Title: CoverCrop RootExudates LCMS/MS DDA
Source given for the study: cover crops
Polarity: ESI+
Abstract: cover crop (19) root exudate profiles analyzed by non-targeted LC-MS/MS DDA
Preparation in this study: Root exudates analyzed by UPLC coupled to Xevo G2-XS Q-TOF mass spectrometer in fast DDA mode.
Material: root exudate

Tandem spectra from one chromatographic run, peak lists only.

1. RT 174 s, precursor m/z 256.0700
[86.060,4];[88.021,6];[91.054,9];[100.076,5]
[105.072,13];[107.085,11];[107.089,6];[109.074,4]
[110.063,5];[110.099,4];[111.024,7];[111.030,5]
[111.038,7];[112.120,8];[119.088,7];[119.094,6]
[123.082,5];[135.087,15];[139.058,73];[140.053,4]
[140.063,10];[149.046,8];[167.053,100];[168.061,7]
[212.109,7];[219.158,6]

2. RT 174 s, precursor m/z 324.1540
[97.070,15];[105.033,22];[111.050,23];[112.113,49]
[123.098,17];[148.103,17];[150.095,33];[156.104,16]
[160.066,36];[176.107,18];[178.090,18];[190.123,16]
[196.098,16];[220.133,70];[222.100,32];[226.064,16]
[234.149,100];[235.152,35];[235.164,42];[238.075,17]
[242.110,33];[278.137,21];[278.174,30];[288.158,16]
[306.175,23];[306.213,15];[307.163,25];[307.177,26]

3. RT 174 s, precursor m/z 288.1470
[60.085,22];[83.086,32];[95.086,23];[98.094,22]
[104.107,100];[110.062,51];[111.052,21];[112.112,88]
[119.075,26];[119.092,25];[122.065,32];[126.093,24]
[137.099,20];[143.080,30];[144.078,23];[149.018,24]
[149.028,36];[160.993,26];[161.110,24];[162.129,20]
[172.110,28];[186.068,22];[190.097,19];[192.140,33]
[199.080,20];[204.980,25];[206.092,22];[270.152,35]

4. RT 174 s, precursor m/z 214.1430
[74.063,23];[83.089,21];[87.047,19];[95.088,15]
[98.102,17];[99.015,19];[110.072,16];[112.115,100]
[113.117,17];[114.076,17];[114.091,28];[115.053,27]
[120.058,17];[121.071,17];[121.088,38];[126.130,15]
[133.104,19];[135.115,21];[143.081,18];[156.145,23]
[169.076,71];[178.125,18];[184.114,36];[187.082,15]
[188.056,16];[196.078,17];[196.121,15];[214.147,21]

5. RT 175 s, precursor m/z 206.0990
[55.061,18];[65.994,15];[83.052,14];[83.082,15]
[83.086,33];[91.056,20];[106.038,32];[106.047,18]
[106.068,60];[108.050,17];[108.082,18];[109.056,14]
[120.051,19];[122.061,19];[124.052,100];[124.066,16]
[124.078,63];[125.070,15];[125.082,15];[130.065,15]
[132.082,15];[132.089,14];[133.081,25];[145.083,20]
[149.086,17];[160.118,36];[161.081,22];[172.114,14]

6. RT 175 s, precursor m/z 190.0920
[93.073,4];[119.072,18];[119.078,8];[120.082,25]
[146.101,9];[147.105,44];[148.111,41];[149.121,5]
[162.091,100];[162.132,6];[163.094,7];[172.110,5]
[174.097,5];[175.100,4]

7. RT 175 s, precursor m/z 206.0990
[55.057,11];[70.063,9];[77.045,15];[79.991,13]
[83.086,20];[106.040,40];[106.048,40];[106.067,19]
[108.043,8];[108.083,7];[117.058,7];[120.042,9]
[120.048,22];[121.095,8];[122.101,7];[124.053,100]
[124.077,81];[125.071,11];[125.081,8];[133.053,12]
[146.090,8];[146.105,10];[148.084,13];[158.095,9]
[160.075,8];[160.116,8];[162.134,8];[163.095,8]

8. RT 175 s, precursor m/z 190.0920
[91.056,5];[118.070,5];[119.072,13];[119.082,7]
[120.082,17];[130.069,4];[132.083,8];[146.095,8]
[147.105,40];[148.111,32];[148.119,11];[162.092,100]
[163.094,11];[173.105,4];[174.088,5]

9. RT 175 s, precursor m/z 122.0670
[65.965,5];[67.058,9];[77.033,22];[77.039,100]
[77.047,17];[78.034,7];[78.045,12];[79.054,92]
[80.051,18];[80.064,5];[81.044,5];[81.064,14]
[92.049,12];[93.073,4];[94.066,17];[96.085,4]
[103.051,4];[103.056,4];[105.040,13];[105.055,8]
[105.064,18];[106.063,58];[106.070,66];[107.046,10]
[107.054,10];[107.074,97];[108.068,5];[120.081,46]

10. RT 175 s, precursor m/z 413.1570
[110.072,15];[112.112,9];[112.120,12];[130.051,9]
[143.122,9];[184.074,11];[195.082,11];[202.103,9]
[204.073,12];[217.108,10];[236.125,15];[240.099,100]
[240.117,28];[241.107,39];[247.082,14];[248.104,11]
[265.062,14];[270.151,11];[282.124,53];[283.105,35]
[283.128,10];[284.117,9];[292.137,10];[300.130,14]
[329.209,9];[371.271,10];[396.200,12];[413.155,14]

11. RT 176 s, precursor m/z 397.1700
[105.034,12];[112.115,31];[120.042,36];[125.102,18]
[138.056,38];[138.066,31];[138.099,12];[161.097,18]
[163.113,100];[164.073,14];[164.111,13];[178.123,93]
[179.103,15];[190.124,13];[208.094,12];[220.131,32]
[220.144,16];[223.129,17];[231.115,16];[237.104,15]
[239.115,14];[252.111,22];[255.174,22];[340.188,18]
[352.195,24];[363.170,15];[380.167,17];[397.169,22]

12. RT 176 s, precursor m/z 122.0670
[68.050,9];[77.035,25];[77.041,35];[77.047,11]
[79.054,45];[80.049,13];[80.055,12];[81.044,5]
[81.067,4];[82.075,12];[85.026,9];[91.048,6]
[92.047,5];[92.055,8];[94.056,5];[94.064,8]
[103.056,4];[104.051,5];[105.073,9];[106.065,100]
[107.069,32];[107.076,24];[108.064,19];[120.078,39]

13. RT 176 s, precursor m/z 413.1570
[112.111,10];[114.093,11];[123.075,10];[129.042,10]
[133.062,10];[133.104,10];[135.081,13];[184.078,15]
[215.062,10];[225.094,25];[240.101,100];[240.117,14]
[240.126,10];[241.101,10];[247.096,13];[261.113,10]
[264.138,10];[282.126,59];[283.124,12];[295.174,10]
[300.138,27];[308.216,11];[314.164,11];[315.221,11]
[335.183,11];[336.124,12];[359.199,13];[413.162,10]

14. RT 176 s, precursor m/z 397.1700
[85.027,18];[87.048,17];[105.036,17];[113.055,20]
[114.093,22];[118.088,23];[138.055,100];[138.064,34]
[148.082,22];[159.080,15];[160.077,27];[161.097,27]
[163.111,33];[178.128,58];[186.086,24];[194.085,20]
[220.132,24];[223.136,20];[236.137,17];[247.068,20]
[250.147,28];[296.151,19];[308.159,26];[320.190,30]
[327.204,16];[339.142,22];[362.177,20];[379.201,23]

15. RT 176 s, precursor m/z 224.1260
[91.053,13];[93.069,7];[96.076,9];[96.084,26]
[96.088,8];[104.108,12];[104.114,10];[113.059,9]
[115.060,9];[121.065,100];[121.078,33];[122.094,8]
[131.009,6];[133.075,54];[133.083,23];[134.083,27]
[134.090,22];[142.088,25];[147.057,9];[161.070,43]
[161.107,12];[177.109,10];[178.123,18];[179.087,27]
[180.086,7];[180.096,19];[206.124,10];[206.176,8]

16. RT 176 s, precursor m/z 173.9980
[55.058,5];[67.054,4];[91.055,12];[95.087,5]
[97.107,5];[101.038,4];[102.036,59];[103.061,5]
[105.034,4];[128.046,8];[128.053,18];[129.032,25]
[129.064,10];[130.030,100];[130.067,6];[131.029,6]
[132.083,8];[144.081,7];[145.088,11];[146.096,5]
[148.002,5];[158.097,6];[159.105,9]

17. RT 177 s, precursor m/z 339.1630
[99.046,27];[110.069,24];[111.043,22];[112.111,100]
[112.118,25];[114.088,26];[129.073,24];[147.075,32]
[148.076,26];[150.092,29];[153.076,21];[153.093,21]
[160.066,23];[164.115,22];[170.018,20];[176.070,45]
[194.086,43];[211.074,26];[221.110,21];[221.140,29]
[222.081,25];[223.111,26];[225.116,26];[239.109,25]
[257.109,20];[258.107,24];[277.198,43];[322.171,49]

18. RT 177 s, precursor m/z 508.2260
[110.073,62];[120.091,12];[177.139,12];[200.060,13]
[209.095,23];[209.120,15];[221.128,13];[227.116,100]
[234.141,18];[243.123,16];[251.136,14];[257.020,14]
[282.144,12];[310.180,17];[328.199,25];[361.151,15]
[391.210,99];[392.210,17];[392.224,21];[408.205,15]
[410.243,14];[419.195,23];[419.209,50];[437.177,19]
[449.242,15];[490.219,18];[491.236,17];[508.230,55]

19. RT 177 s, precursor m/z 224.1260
[91.055,19];[93.072,10];[96.082,45];[97.081,9]
[103.055,9];[104.108,24];[105.034,19];[121.066,100]
[121.082,20];[122.094,10];[125.069,26];[133.077,87]
[133.085,25];[134.084,82];[142.087,38];[147.054,30]
[148.103,11];[150.099,9];[161.073,71];[166.074,10]
[177.100,17];[178.126,9];[179.074,9];[179.081,27]
[179.093,13];[179.125,11];[180.089,51];[180.099,14]

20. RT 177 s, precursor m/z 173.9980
[67.060,25];[77.041,14];[81.076,14];[91.053,14]
[98.069,14];[101.047,14];[102.034,89];[105.070,18]
[115.053,21];[120.083,16];[128.048,52];[128.057,33]
[129.031,26];[129.063,24];[129.068,28];[130.031,100]
[130.052,15];[130.064,21];[131.069,34];[131.078,41]
[132.077,17];[144.080,22];[145.089,17];[146.064,14]
[158.095,37];[158.105,17];[159.070,22];[159.095,18]

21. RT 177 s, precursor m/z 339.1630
[112.112,100];[112.120,24];[114.076,26];[120.083,21]
[125.075,17];[136.086,17];[142.091,29];[164.076,21]
[176.068,39];[176.076,36];[183.157,20];[190.071,18]
[195.159,24];[197.104,19];[210.090,19];[214.126,18]
[221.146,30];[222.086,19];[228.091,21];[235.119,20]
[239.158,24];[240.087,28];[241.094,18];[257.055,23]
[257.128,19];[280.184,28];[321.175,19];[339.161,25]

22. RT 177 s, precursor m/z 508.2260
[110.059,10];[110.070,58];[110.076,13];[112.122,10]
[126.059,11];[147.051,24];[156.074,10];[186.088,10]
[209.105,33];[215.104,12];[227.116,100];[227.129,20]
[255.081,12];[297.995,11];[344.124,20];[347.183,11]
[377.300,12];[391.203,27];[391.215,60];[392.213,15]
[408.282,12];[419.199,34];[419.216,44];[423.313,9]
[437.213,12];[437.239,25];[479.286,15];[508.230,39]

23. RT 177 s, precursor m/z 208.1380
[74.014,4];[77.041,10];[80.054,4];[81.050,10]
[82.065,100];[84.957,16];[84.964,8];[93.058,8]
[105.034,77];[106.065,7];[107.048,4];[108.080,16]
[120.082,19];[121.063,4];[121.088,8];[126.064,5]
[126.092,36];[126.099,18];[127.095,10];[133.082,4]
[134.097,4];[146.101,4];[148.112,11];[149.061,22]
[150.094,5];[162.131,19];[190.126,9];[208.137,11]

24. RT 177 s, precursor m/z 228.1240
[70.066,17];[95.050,12];[95.088,16];[100.077,27]
[101.072,12];[103.056,18];[108.062,22];[108.082,15]
[109.103,100];[110.098,29];[112.114,13];[115.057,13]
[119.083,14];[120.087,17];[124.083,26];[128.092,13]
[136.074,18];[137.097,20];[146.068,16];[152.055,16]
[152.071,12];[153.981,13];[159.013,19];[196.118,12]
[212.105,15];[212.115,27];[213.117,30];[214.119,11]

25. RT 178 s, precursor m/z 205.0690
[91.062,11];[106.065,27];[109.061,14];[115.053,9]
[120.044,9];[121.090,18];[122.092,11];[124.075,88]
[124.084,17];[127.058,33];[128.063,11];[132.079,22]
[133.087,13];[136.110,9];[147.102,18];[164.105,11]
[165.072,12];[178.073,21];[178.085,18];[187.082,13]
[187.093,12];[189.067,25];[189.079,23];[190.077,74]
[190.087,23];[191.086,9];[202.076,39];[203.087,100]

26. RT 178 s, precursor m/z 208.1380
[80.054,5];[82.066,100];[83.090,8];[84.960,25]
[97.064,5];[105.035,42];[106.064,4];[108.081,13]
[120.090,9];[126.086,9];[126.093,24];[127.087,7]
[132.084,6];[133.088,5];[135.086,5];[135.105,4]
[148.111,9];[149.063,13];[162.127,13];[166.077,5]
[180.101,5]

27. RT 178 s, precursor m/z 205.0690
[87.098,14];[91.055,14];[92.051,15];[106.065,48]
[117.075,19];[120.082,31];[121.092,20];[122.056,15]
[123.080,19];[124.071,22];[124.080,100];[127.051,21]
[134.098,23];[147.095,13];[148.048,14];[148.110,19]
[159.112,19];[161.116,19];[164.110,13];[178.087,18]
[187.089,23];[188.147,18];[189.075,13];[190.072,24]
[190.084,26];[202.076,23];[203.078,13];[203.092,64]

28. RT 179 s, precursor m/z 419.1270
[110.068,43];[113.116,39];[136.073,42];[160.069,48]
[169.080,67];[180.088,41];[187.118,57];[190.066,52]
[207.047,41];[217.106,43];[221.188,49];[245.133,51]
[257.117,68];[259.118,41];[263.115,57];[270.094,45]
[286.139,46];[287.160,68];[300.176,43];[306.155,43]
[329.225,44];[345.138,47];[357.150,47];[359.127,100]
[387.214,46];[387.232,70];[402.179,42];[403.188,96]

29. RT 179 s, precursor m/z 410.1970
[97.068,18];[112.111,38];[112.116,19];[120.085,26]
[130.058,24];[155.096,22];[200.063,18];[234.156,29]
[239.115,21];[240.120,30];[253.065,21];[253.158,23]
[255.112,21];[255.175,100];[266.185,31];[272.162,19]
[279.217,26];[280.133,25];[306.130,25];[324.108,21]
[350.163,30];[374.208,27];[377.257,18];[392.180,18]
[392.215,27];[393.155,22];[393.181,31];[410.194,45]

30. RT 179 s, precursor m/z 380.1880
[118.064,43];[120.079,42];[122.104,41];[130.062,50]
[162.113,50];[164.109,42];[174.063,66];[185.137,70]
[198.093,44];[201.003,55];[201.133,78];[208.141,100]
[210.118,72];[226.094,52];[236.133,47];[251.095,61]
[256.125,65];[259.014,60];[265.161,50];[266.185,84]
[281.154,68];[326.162,78];[334.189,47];[344.197,55]
[344.207,97];[351.202,43];[362.201,93];[362.225,78]

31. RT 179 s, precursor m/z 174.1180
[65.044,11];[67.050,11];[69.071,19];[70.070,29]
[77.038,13];[93.070,51];[107.074,12];[112.047,11]
[115.055,34];[117.068,11];[119.063,15];[128.049,11]
[130.065,56];[131.073,100];[132.075,13];[133.041,11]
[144.080,13];[145.064,13];[145.087,42];[146.096,25]
[146.106,14];[156.134,16];[158.095,39];[158.105,24]
[159.102,26];[159.107,13];[172.114,16];[172.126,17]

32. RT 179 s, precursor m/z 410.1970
[109.026,19];[113.123,23];[116.077,29];[145.065,23]
[160.078,18];[176.033,28];[199.035,29];[202.086,20]
[208.084,27];[213.122,24];[215.073,22];[253.153,18]
[254.144,20];[255.171,100];[255.179,53];[261.104,18]
[265.114,19];[266.148,22];[267.188,25];[301.200,22]
[310.171,18];[310.184,25];[311.137,29];[342.167,19]
[348.223,25];[351.208,21];[392.219,37];[392.236,26]

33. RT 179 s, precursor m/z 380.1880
[98.100,46];[112.113,87];[133.101,48];[137.066,61]
[138.056,52];[139.091,41];[152.073,47];[155.080,44]
[160.063,100];[171.149,57];[174.096,58];[176.117,66]
[182.142,53];[185.088,48];[204.115,68];[211.015,50]
[222.085,42];[223.087,46];[226.145,42];[232.063,42]
[245.163,70];[263.138,68];[264.160,61];[268.152,55]
[281.136,59];[293.181,78];[301.189,42];[308.141,68]

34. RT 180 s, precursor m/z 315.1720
[76.049,8];[83.050,10];[93.067,4];[93.076,4]
[96.056,6];[112.114,11];[114.091,4];[118.051,17]
[139.113,100];[159.090,4];[160.072,26];[168.121,5]
[177.098,22];[214.147,6];[214.159,17]

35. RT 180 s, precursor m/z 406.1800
[91.060,7];[108.048,19];[120.082,5];[123.082,9]
[126.056,19];[144.068,8];[167.052,26];[167.062,19]
[175.123,6];[175.135,6];[208.133,22];[210.126,6]
[214.149,7];[215.115,6];[227.105,6];[244.146,11]
[262.153,6];[312.062,7];[315.199,7];[334.104,7]
[361.039,6];[370.189,56];[388.199,100];[388.221,23]
[389.199,12];[389.213,6];[390.199,9];[406.183,13]

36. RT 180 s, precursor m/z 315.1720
[72.046,5];[76.050,13];[83.048,5];[86.097,6]
[104.105,6];[112.112,6];[114.095,9];[118.050,18]
[139.112,100];[140.114,9];[159.086,5];[160.072,27]
[177.097,17];[214.156,21]

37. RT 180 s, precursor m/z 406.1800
[108.046,30];[112.113,15];[118.057,11];[120.087,10]
[126.056,24];[127.065,12];[167.054,94];[175.059,15]
[177.094,11];[185.060,14];[190.126,16];[194.125,12]
[208.139,29];[214.148,13];[226.123,12];[226.143,16]
[244.166,11];[262.155,13];[274.094,15];[281.151,10]
[284.123,13];[305.117,11];[370.188,72];[371.204,17]
[388.197,100];[388.230,17];[389.211,18];[395.164,10]

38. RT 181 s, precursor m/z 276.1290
[95.060,13];[96.053,15];[100.082,14];[109.065,21]
[112.111,12];[121.090,16];[122.070,11];[122.098,67]
[134.095,27];[146.095,13];[148.072,17];[148.079,21]
[149.113,25];[150.089,21];[150.097,17];[161.115,18]
[164.088,18];[172.114,14];[176.068,38];[177.103,12]
[178.086,14];[186.056,62];[188.140,11];[188.149,11]
[194.080,100];[212.144,12];[218.105,14];[258.156,12]

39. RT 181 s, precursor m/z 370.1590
[84.045,6];[96.083,4];[104.108,23];[105.034,38]
[105.044,5];[107.096,5];[109.029,6];[109.080,4]
[112.112,53];[114.093,100];[116.069,5];[127.047,6]
[127.097,5];[130.057,6];[131.117,6];[161.002,7]
[178.119,5];[182.157,6];[194.116,4];[206.111,4]
[209.175,4];[210.150,9];[224.131,5];[226.141,6]
[227.178,64];[241.153,4];[244.201,9];[249.074,10]

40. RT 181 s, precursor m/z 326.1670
[94.072,40];[96.055,41];[109.066,44];[112.040,47]
[112.113,100];[115.078,36];[122.096,39];[123.080,52]
[123.092,48];[125.078,43];[138.087,33];[153.068,55]
[164.081,36];[164.106,77];[165.049,33];[166.057,33]
[180.105,32];[192.108,39];[207.160,32];[208.099,34]
[208.141,42];[209.128,37];[226.101,41];[226.147,40]
[244.116,60];[245.113,49];[245.163,41];[326.170,55]

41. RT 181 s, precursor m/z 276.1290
[79.054,14];[83.088,21];[95.057,21];[95.066,15]
[109.065,35];[110.079,16];[121.081,16];[122.095,67]
[122.101,41];[148.077,20];[149.110,24];[150.092,56]
[158.101,13];[160.077,14];[160.106,20];[176.067,18]
[176.074,50];[177.064,14];[177.075,16];[186.055,14]
[186.066,14];[194.084,100];[195.093,20];[212.145,22]
[216.140,16];[230.164,14];[258.095,19];[258.147,22]

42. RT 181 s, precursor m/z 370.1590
[100.118,6];[104.106,28];[105.034,47];[110.102,7]
[111.050,6];[112.111,49];[113.118,6];[114.092,100]
[125.058,7];[125.067,6];[127.043,5];[127.085,4]
[128.084,4];[129.072,4];[131.116,10];[206.114,5]
[206.124,5];[209.166,6];[210.149,22];[224.131,9]
[227.177,48];[228.163,4];[232.134,5];[240.122,6]
[244.197,6];[249.071,8];[249.080,11];[352.210,4]

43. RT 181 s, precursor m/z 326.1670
[110.070,77];[112.040,100];[112.114,79];[121.087,32]
[122.094,31];[123.078,42];[123.087,35];[124.080,27]
[128.076,47];[130.060,36];[134.097,66];[138.059,34]
[149.063,34];[156.080,32];[164.107,50];[176.017,32]
[179.075,38];[180.100,38];[194.113,56];[202.160,68]
[216.087,28];[226.162,45];[245.125,51];[262.162,37]
[281.103,32];[308.184,32];[309.132,30];[326.166,32]

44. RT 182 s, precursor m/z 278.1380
[121.089,8];[133.066,19];[148.078,5];[159.104,7]
[160.113,10];[164.109,11];[201.047,100];[242.152,5]
[260.166,40]

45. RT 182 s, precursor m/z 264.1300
[70.069,16];[84.048,46];[108.081,34];[120.081,51]
[130.050,18];[134.095,36];[136.070,19];[136.077,60]
[136.084,17];[147.060,41];[151.123,16];[152.061,14]
[159.121,19];[160.114,35];[164.074,24];[165.049,14]
[165.074,20];[167.086,35];[172.110,15];[182.087,69]
[188.139,24];[200.139,14];[202.128,14];[204.139,20]
[206.118,26];[218.155,100];[219.128,30];[264.130,30]

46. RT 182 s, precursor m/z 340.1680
[81.070,24];[96.057,39];[96.063,29];[97.067,26]
[98.096,31];[112.112,61];[122.035,30];[122.095,24]
[135.089,24];[139.071,60];[140.047,100];[160.082,26]
[196.170,61];[206.118,26];[207.116,36];[215.132,31]
[219.078,23];[221.143,27];[222.131,33];[223.140,28]
[223.170,26];[239.146,47];[239.157,44];[241.090,26]
[241.099,51];[241.118,27];[241.155,43];[241.171,24]

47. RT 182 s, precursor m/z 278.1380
[121.086,7];[121.092,8];[122.098,6];[123.088,5]
[133.067,27];[159.103,9];[159.113,7];[160.113,8]
[161.120,4];[164.105,17];[173.053,5];[201.047,100]
[220.101,4];[242.154,9];[242.167,4];[260.165,37]
[261.169,5]

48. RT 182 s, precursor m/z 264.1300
[83.088,23];[84.045,22];[95.085,19];[106.074,17]
[107.076,16];[108.080,16];[112.118,21];[120.078,15]
[121.083,24];[121.091,18];[132.049,18];[134.095,16]
[135.089,21];[135.105,16];[136.075,100];[147.057,19]
[148.081,24];[161.074,27];[164.071,15];[164.108,21]
[166.091,18];[176.157,32];[182.083,37];[218.154,100]
[219.159,22];[228.136,15];[246.157,17];[264.127,23]

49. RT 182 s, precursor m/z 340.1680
[96.061,32];[100.077,18];[112.108,39];[112.118,21]
[114.090,99];[122.041,17];[128.072,31];[140.042,19]
[140.050,72];[161.118,18];[182.095,17];[196.172,48]
[211.104,26];[213.194,18];[223.146,62];[223.154,20]
[224.127,23];[225.159,30];[230.156,21];[239.148,43]
[241.156,42];[242.105,22];[242.170,39];[258.140,19]
[259.104,17];[305.160,20];[323.178,20];[340.164,100]

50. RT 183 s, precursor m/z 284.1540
[72.042,39];[72.048,44];[76.056,20];[82.066,34]
[95.046,23];[95.052,76];[107.079,19];[112.108,23]
[112.113,62];[114.060,17];[115.038,20];[122.095,21]
[123.037,23];[124.077,81];[125.058,17];[125.092,17]
[132.057,19];[132.070,41];[137.098,17];[147.083,22]
[149.096,25];[154.119,28];[154.125,68];[206.154,23]
[214.144,100];[238.119,19];[267.176,22];[284.151,32]

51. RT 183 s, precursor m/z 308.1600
[109.064,31];[121.043,22];[123.084,33];[138.054,22]
[141.077,19];[151.096,26];[164.107,22];[169.092,35]
[177.102,18];[180.107,19];[196.100,29];[197.105,44]
[202.158,22];[203.161,22];[208.095,35];[208.105,23]
[210.137,20];[236.133,19];[244.169,62];[245.142,27]
[250.100,22];[250.122,25];[250.147,19];[263.226,19]
[290.178,100];[291.174,22];[292.193,20];[308.164,45]
